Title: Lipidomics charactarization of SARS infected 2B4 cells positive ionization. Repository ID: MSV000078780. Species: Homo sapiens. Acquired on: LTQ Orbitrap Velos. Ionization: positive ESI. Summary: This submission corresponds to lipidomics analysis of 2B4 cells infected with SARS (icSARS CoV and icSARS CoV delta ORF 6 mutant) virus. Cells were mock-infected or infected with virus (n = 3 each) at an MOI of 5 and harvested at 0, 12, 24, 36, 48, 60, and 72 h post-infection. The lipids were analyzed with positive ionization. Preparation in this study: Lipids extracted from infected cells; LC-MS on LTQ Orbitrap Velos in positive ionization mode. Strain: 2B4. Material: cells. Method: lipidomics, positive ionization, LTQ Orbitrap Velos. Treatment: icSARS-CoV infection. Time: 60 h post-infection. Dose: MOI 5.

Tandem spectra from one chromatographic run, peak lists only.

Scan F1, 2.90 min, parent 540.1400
|mz|int|
|:-:|:-:|
|533.5701|39|
|531.8624|51|
|530.6055|88|
|524.6657|33|
|523.8586|30|
|523.0999|888|
|522.0053|1000|
|507.1993|150|
|504.0154|64|
|497.1822|27|
|496.2741|56|
|495.5008|41|
|480.0178|57|
|435.3388|64|
|421.3718|26|
|285.0504|26|
|283.1017|42|
|281.1094|45|

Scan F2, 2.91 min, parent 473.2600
|mz|int|
|:-:|:-:|
|439.1545|357|
|422.2784|427|
|413.0736|1000|
|328.1137|305|
|328.0931|298|
|253.0497|341|
|235.7477|343|
|153.1467|391|
|118.9928|323|

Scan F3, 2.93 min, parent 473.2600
|mz|int|
|:-:|:-:|
|465.1536|186|
|464.4400|440|
|458.6823|156|
|457.1508|70|
|456.2204|745|
|455.1576|1000|
|451.0099|92|
|441.5117|79|
|437.4041|140|
|431.0597|455|
|430.1949|205|
|429.1540|384|
|417.2549|292|
|416.2255|219|
|413.1669|377|
|411.2210|84|
|388.0304|127|
|323.1364|73|

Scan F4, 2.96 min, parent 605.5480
|mz|int|
|:-:|:-:|
|600.0700|158|
|597.4890|149|
|596.8166|208|
|589.2145|239|
|588.3173|855|
|587.3462|897|
|583.3608|353|
|581.7919|130|
|570.5198|147|
|562.2753|204|
|561.2751|386|
|546.3317|140|
|507.3460|176|
|416.0467|216|
|321.2603|225|
|267.3118|378|
|265.1636|1000|
|247.2237|193|

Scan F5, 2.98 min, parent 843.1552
|mz|int|
|:-:|:-:|
|808.1160|345|
|412.0435|1000|
|411.0595|682|

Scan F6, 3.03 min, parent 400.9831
|mz|int|
|:-:|:-:|
|392.7809|173|
|392.1579|92|
|385.9500|398|
|384.1001|256|
|383.1786|1000|
|382.2862|146|
|373.1738|87|
|365.4505|106|
|359.1482|96|
|357.0533|221|
|341.0017|85|
|311.1135|85|
|301.1603|129|
|300.1534|377|
|299.1460|117|
|283.2562|77|
|201.0980|120|
|199.0117|104|

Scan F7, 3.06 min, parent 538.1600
|mz|int|
|:-:|:-:|
|522.9154|335|
|521.9175|469|
|460.9496|177|
|417.0335|578|
|416.0388|107|
|361.0254|151|
|346.9731|324|
|301.0580|1000|
|300.0615|380|
|299.0609|792|
|283.0476|584|
|282.0513|248|
|281.0504|484|
|223.0640|121|
|184.0724|124|
|167.0549|204|
|151.0412|171|
|149.0444|614|

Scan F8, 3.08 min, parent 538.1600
|mz|int|
|:-:|:-:|
|522.0581|44|
|521.1088|1000|
|520.1726|154|
|519.2798|29|
|505.0872|353|
|282.9877|112|
|282.0931|56|
|280.9816|83|

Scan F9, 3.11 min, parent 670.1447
|mz|int|
|:-:|:-:|
|661.0536|179|
|659.0368|63|
|658.1933|94|
|656.9625|64|
|653.1836|1000|
|652.4500|500|
|651.6749|249|
|634.1843|49|
|626.2239|64|
|605.3062|44|
|594.2348|47|
|593.2394|61|
|571.5420|74|
|560.5051|46|
|524.4984|59|
|486.2880|45|
|484.4029|92|
|407.0772|49|

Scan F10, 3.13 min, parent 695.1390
|mz|int|
|:-:|:-:|
|686.2888|282|
|684.2153|125|
|683.4963|134|
|678.2115|1000|
|677.3350|744|
|672.0872|101|
|660.5740|229|
|659.8529|214|
|652.4077|96|
|651.3647|364|
|635.3375|155|
|597.6077|387|
|581.2627|124|
|510.5296|106|
|506.9485|118|
|496.4243|111|
|493.5094|94|
|417.3610|115|

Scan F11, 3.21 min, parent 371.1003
|mz|int|
|:-:|:-:|
|371.0953|50|
|355.0708|59|
|343.1065|45|
|329.0855|35|
|327.1572|25|
|299.0609|93|
|293.0537|41|
|285.0087|1000|
|281.0519|45|
|268.9784|54|
|268.2623|80|
|266.9998|59|
|149.0447|82|
|133.0861|52|
|129.0541|36|
|111.0437|46|
|95.0851|29|
|91.0572|166|

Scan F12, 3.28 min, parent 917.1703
|mz|int|
|:-:|:-:|
|908.6927|24|
|906.0550|118|
|901.7630|101|
|900.2260|278|
|899.2645|1000|
|897.2607|31|
|896.4147|113|
|881.1741|60|
|873.4384|20|
|859.0490|22|
|857.4885|23|
|818.4544|33|
|795.1368|32|
|400.9570|27|

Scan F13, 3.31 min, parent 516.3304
|mz|int|
|:-:|:-:|
|508.0102|83|
|507.3562|83|
|500.2477|74|
|499.2542|1000|
|498.3176|532|
|497.6928|97|
|481.2129|238|
|480.3467|175|
|473.2184|73|
|472.3440|117|
|463.1820|100|
|460.4107|313|
|458.2825|87|
|457.3289|85|
|455.4170|89|
|401.2135|78|
|373.2604|164|
|355.3193|73|

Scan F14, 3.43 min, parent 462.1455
|mz|int|
|:-:|:-:|
|453.4364|44|
|445.0979|1000|
|444.0849|175|
|427.0898|25|
|418.2757|29|

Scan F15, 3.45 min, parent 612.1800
|mz|int|
|:-:|:-:|
|600.8380|25|
|596.1406|40|
|595.2238|103|
|594.2322|101|
|579.1615|81|
|373.0999|71|
|371.1799|21|
|357.0454|1000|
|356.0591|361|
|355.0589|549|
|283.0448|51|
|282.0178|23|
|281.0121|32|
|223.1276|28|
|221.0751|29|

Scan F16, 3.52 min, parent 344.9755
|mz|int|
|:-:|:-:|
|328.9343|183|
|328.1521|93|
|327.0787|1000|
|326.1634|163|
|315.1234|30|
|309.2762|22|

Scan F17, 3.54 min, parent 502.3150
|mz|int|
|:-:|:-:|
|496.5775|24|
|493.9697|117|
|492.9353|113|
|486.0775|68|
|485.3131|1000|
|484.1955|398|
|482.3279|49|
|467.2658|82|
|466.0540|78|
|456.3497|21|
|449.2367|22|
|442.1610|28|
|431.5157|25|
|415.2574|100|
|361.3002|247|
|281.1928|39|

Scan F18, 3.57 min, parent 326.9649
|mz|int|
|:-:|:-:|
|318.2941|44|
|310.1893|51|
|309.1377|237|
|308.1713|90|
|296.9888|48|
|291.3073|25|
|283.1432|21|
|271.2205|35|
|267.2425|24|
|253.2320|25|
|250.9646|1000|
|239.2000|23|
|221.1641|38|
|177.0775|44|
|174.9518|107|
|133.0500|66|

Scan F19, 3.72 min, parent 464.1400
|mz|int|
|:-:|:-:|
|455.9229|43|
|455.2704|94|
|453.0204|155|
|447.1152|1000|
|446.0764|453|
|431.0769|29|
|429.1984|55|
|421.7395|43|
|420.1109|65|
|404.1286|28|
|378.7344|65|
|368.1127|27|
|366.2257|37|
|346.0495|62|
|335.2006|32|
|328.9393|83|
|327.8125|106|
|312.3463|43|

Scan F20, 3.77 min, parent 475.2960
|mz|int|
|:-:|:-:|
|466.8745|21|
|466.0175|64|
|459.4534|33|
|458.2926|128|
|457.2730|254|
|447.3517|20|
|443.0001|21|
|439.1300|33|
|433.3447|26|
|431.3042|53|
|419.2239|1000|
|416.3286|194|
|415.0605|40|
|413.1382|30|
|389.3515|38|
|363.2288|118|
|338.8773|64|
|285.1102|24|

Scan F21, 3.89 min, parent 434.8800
|mz|int|
|:-:|:-:|
|426.5015|290|
|424.0022|44|
|418.2704|172|
|417.2108|765|
|416.3015|194|
|405.1940|48|
|404.3362|76|
|398.2447|90|
|386.2497|40|
|379.1746|101|
|360.2653|46|
|346.1076|40|
|330.2214|41|
|324.8610|390|
|322.8728|1000|
|321.6810|41|
|320.8678|437|
|210.9189|84|

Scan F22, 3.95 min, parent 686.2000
|mz|int|
|:-:|:-:|
|674.6677|143|
|669.2487|83|
|668.4279|172|
|655.8712|41|
|650.5068|35|
|643.9622|34|
|600.7844|53|
|550.5944|105|
|431.0571|1000|
|430.1088|346|
|429.0786|535|
|357.0965|183|
|356.0855|57|
|355.1182|137|
|342.9842|149|
|342.0534|46|
|341.0091|101|
|297.0718|35|

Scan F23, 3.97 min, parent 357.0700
|mz|int|
|:-:|:-:|
|348.7374|824|
|347.9327|193|
|340.1531|302|
|339.1266|1000|
|327.0865|88|
|320.9571|151|
|315.1278|88|
|313.1416|100|
|311.2036|192|
|297.0326|77|
|286.9731|106|
|283.2552|86|
|281.2678|126|
|268.9318|418|
|267.1197|147|
|245.1657|182|
|227.1917|84|
|115.0601|93|

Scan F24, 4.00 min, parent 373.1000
|mz|int|
|:-:|:-:|
|368.2492|21|
|357.0765|1000|
|356.1842|127|
|355.2691|198|
|354.2766|23|
|343.1697|22|
|329.3088|27|
|313.1707|39|
|227.1564|26|
|187.1010|42|

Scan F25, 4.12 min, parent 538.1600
|mz|int|
|:-:|:-:|
|522.9147|164|
|521.9163|235|
|460.9500|179|
|417.0331|649|
|361.0241|178|
|346.9730|328|
|344.9751|138|
|301.0580|1000|
|300.0614|416|
|299.0607|837|
|283.0475|567|
|282.0506|257|
|281.0503|548|
|221.0831|139|
|167.0550|202|
|151.0412|177|
|149.0444|706|
|133.0855|278|

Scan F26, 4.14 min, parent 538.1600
|mz|int|
|:-:|:-:|
|532.1022|69|
|529.4799|27|
|527.3346|42|
|526.6019|388|
|521.8447|55|
|521.1129|1000|
|520.1927|116|
|519.4676|23|
|505.0987|379|
|502.7498|27|
|350.1101|26|
|335.2005|21|
|282.9885|112|
|282.0061|38|
|281.0241|87|

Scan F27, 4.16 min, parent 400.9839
|mz|int|
|:-:|:-:|
|394.8733|88|
|386.0294|230|
|384.1995|238|
|383.1826|1000|
|382.1689|184|
|378.7965|86|
|373.2428|115|
|371.1109|742|
|365.2947|80|
|341.1043|313|
|329.2998|96|
|301.1316|150|
|300.1545|523|
|299.2294|224|
|283.2665|80|
|213.1440|83|
|201.0169|148|
|128.9719|102|

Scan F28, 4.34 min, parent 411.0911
|mz|int|
|:-:|:-:|
|402.7304|75|
|402.0849|170|
|394.1360|404|
|393.1515|1000|
|389.7202|64|
|375.2159|62|
|374.2000|58|
|372.7746|68|
|369.2062|304|
|367.1945|117|
|355.1063|53|
|346.8908|86|
|339.2211|55|
|323.1020|94|
|277.1427|56|
|274.8921|441|
|261.2413|50|
|133.0806|107|

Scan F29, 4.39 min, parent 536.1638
|mz|int|
|:-:|:-:|
|520.9155|47|
|415.0349|342|
|359.0273|142|
|344.9752|239|
|341.0170|79|
|326.9648|22|
|299.0608|1000|
|281.0503|600|
|239.0945|56|
|225.0422|32|
|223.0625|79|
|221.0835|91|
|167.0549|143|
|149.0444|404|

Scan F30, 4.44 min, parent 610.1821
|mz|int|
|:-:|:-:|
|418.9941|67|
|415.0348|75|
|400.9832|105|
|373.0787|21|
|355.0688|1000|
|344.9754|60|
|299.0608|220|
|285.0086|360|
|281.0501|126|
|268.9771|24|
|239.0943|120|
|225.0427|22|
|221.0836|250|
|167.0549|42|
|149.0444|136|
|91.0573|38|
